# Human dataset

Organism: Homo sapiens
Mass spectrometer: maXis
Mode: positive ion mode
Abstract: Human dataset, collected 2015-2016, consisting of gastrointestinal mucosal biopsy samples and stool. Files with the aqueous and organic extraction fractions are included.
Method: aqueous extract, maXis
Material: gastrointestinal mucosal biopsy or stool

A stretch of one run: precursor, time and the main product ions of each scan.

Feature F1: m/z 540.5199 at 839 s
{"msms": [[80.8687, 83], [97.1031, 109], [119.0861, 86], [135.1352, 111], [156.9606, 96], [184.8803, 151], [188.1303, 86], [197.2182, 85], [216.8735, 95], [252.2605, 234], [254.2812, 94], [256.2597, 130], [264.2605, 1000], [264.2908, 168], [265.2627, 396], [265.3057, 83], [266.2783, 83], [282.2708, 247], [283.2828, 95], [284.2888, 152], [327.2282, 104], [328.2292, 96], [340.9504, 95], [345.2031, 83], [425.9942, 111], [496.1682, 89], [498.2558, 95], [523.5143, 134]]}

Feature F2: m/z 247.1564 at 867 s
{"msms": [[107.0529, 88], [107.0786, 77], [108.0578, 71], [115.9602, 102], [117.9540, 89], [124.0828, 1000], [124.1503, 56], [125.0770, 105], [135.9666, 92], [148.0831, 227], [150.0584, 63], [163.0886, 83], [165.1022, 86], [171.0579, 78], [178.8423, 69], [185.9614, 67], [193.1116, 89], [206.1325, 80], [207.1096, 66], [230.1468, 63], [245.1661, 58]]}

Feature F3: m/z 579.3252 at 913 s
{"msms": [[138.9032, 127], [174.9935, 144], [175.0382, 122], [184.1125, 180], [184.8847, 274], [208.8819, 125], [213.0015, 130], [251.0561, 116], [254.8849, 147], [279.0383, 111], [302.9794, 122], [327.2134, 127], [328.2154, 139], [329.2173, 130], [330.0401, 208], [373.2245, 169], [374.2263, 150], [415.1230, 125], [418.8248, 125], [429.9172, 122], [443.1420, 247], [443.2739, 155], [497.9939, 122], [517.2507, 136], [531.3502, 155], [535.2529, 114], [577.5215, 119], [579.3308, 1000]]}

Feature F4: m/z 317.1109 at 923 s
{"msms": [[123.0727, 102], [162.1342, 91], [163.1380, 79], [179.1414, 86], [186.0657, 84], [191.1018, 98], [203.1341, 102], [213.0053, 109], [213.1010, 147], [213.1590, 136], [225.0178, 131], [229.0130, 104], [246.0743, 86], [258.0971, 79], [260.1263, 98], [271.1014, 138], [278.1204, 102], [300.1639, 113], [315.1845, 88], [317.1085, 1000]]}

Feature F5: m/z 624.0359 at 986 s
{"msms": [[393.9706, 33], [455.9869, 22], [475.9929, 29], [477.9873, 57], [540.0049, 120], [558.0143, 42], [622.0292, 1000], [624.0333, 26]]}

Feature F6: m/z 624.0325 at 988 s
{"msms": [[331.9526, 24], [393.9696, 22], [415.9724, 22], [455.9868, 34], [475.9917, 24], [477.9891, 60], [540.0051, 141], [541.0082, 20], [558.0158, 52], [622.0287, 1000], [624.0328, 21]]}

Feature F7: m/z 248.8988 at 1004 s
{"msms": [[96.9329, 103], [110.0397, 124], [113.9626, 150], [114.9646, 94], [115.9589, 1000], [124.0861, 173], [129.9775, 80], [133.9682, 323], [141.9579, 83], [143.8804, 90], [147.9599, 81], [156.8917, 234], [162.9242, 80], [174.9016, 84], [178.9149, 80], [180.8865, 79], [182.8741, 83], [183.8918, 105], [185.8702, 80], [186.9259, 101], [189.1009, 90], [190.9065, 79], [195.8043, 83], [203.9389, 91], [217.8776, 89], [219.8744, 79], [224.9405, 110], [225.9493, 104]]}

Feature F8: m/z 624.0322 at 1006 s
{"msms": [[393.9691, 29], [413.9757, 22], [455.9854, 25], [475.9918, 28], [477.9880, 51], [540.0039, 122], [558.0140, 41], [622.0286, 1000], [624.0316, 21]]}

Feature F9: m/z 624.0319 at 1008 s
{"msms": [[331.9528, 21], [393.9690, 31], [413.9747, 22], [455.9857, 27], [475.9913, 31], [477.9873, 47], [540.0046, 108], [558.0145, 39], [622.0283, 1000], [624.0313, 21]]}

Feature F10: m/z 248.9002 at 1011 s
{"msms": [[82.8722, 89], [91.9456, 86], [113.9613, 188], [115.9589, 1000], [116.9616, 105], [124.0866, 86], [132.9803, 85], [133.9697, 430], [133.9863, 139], [143.8803, 97], [146.9075, 91], [155.9744, 86], [159.8962, 83], [165.1160, 108], [165.9113, 177], [170.0747, 92], [172.8623, 120], [173.8592, 85], [174.8967, 85], [176.9686, 91], [178.9388, 80], [183.9268, 86], [190.8790, 165], [191.1400, 86], [200.9132, 83], [219.8714, 100], [220.9160, 82], [227.9595, 82]]}

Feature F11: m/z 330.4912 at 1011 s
{"msms": [[128.8724, 151], [135.0249, 141], [146.8844, 123], [151.0489, 123], [152.0596, 191], [152.9457, 139], [156.8650, 198], [156.8919, 199], [162.8744, 122], [164.8735, 126], [172.8618, 506], [173.8648, 224], [190.8725, 911], [200.8671, 392], [201.8605, 156], [202.8679, 324], [208.8816, 1000], [218.8660, 262], [220.9045, 141], [225.8967, 125], [226.8934, 663], [227.8932, 160], [235.8633, 172], [236.8773, 237], [246.8616, 337], [254.8858, 311], [264.8702, 442], [285.8820, 136]]}

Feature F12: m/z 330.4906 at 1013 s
{"msms": [[132.9496, 105], [156.8662, 106], [162.8850, 109], [164.9179, 105], [172.8612, 620], [174.9023, 182], [185.9027, 103], [190.8717, 1000], [191.8675, 193], [200.8645, 234], [201.8646, 140], [202.8714, 234], [208.8815, 821], [218.8657, 129], [220.8793, 147], [226.0419, 106], [226.8917, 482], [227.8957, 155], [236.8748, 213], [246.8615, 225], [248.8578, 131], [250.8770, 128], [254.8858, 354], [263.8746, 108], [264.8734, 406], [277.9292, 115], [282.8826, 374], [307.8034, 109]]}
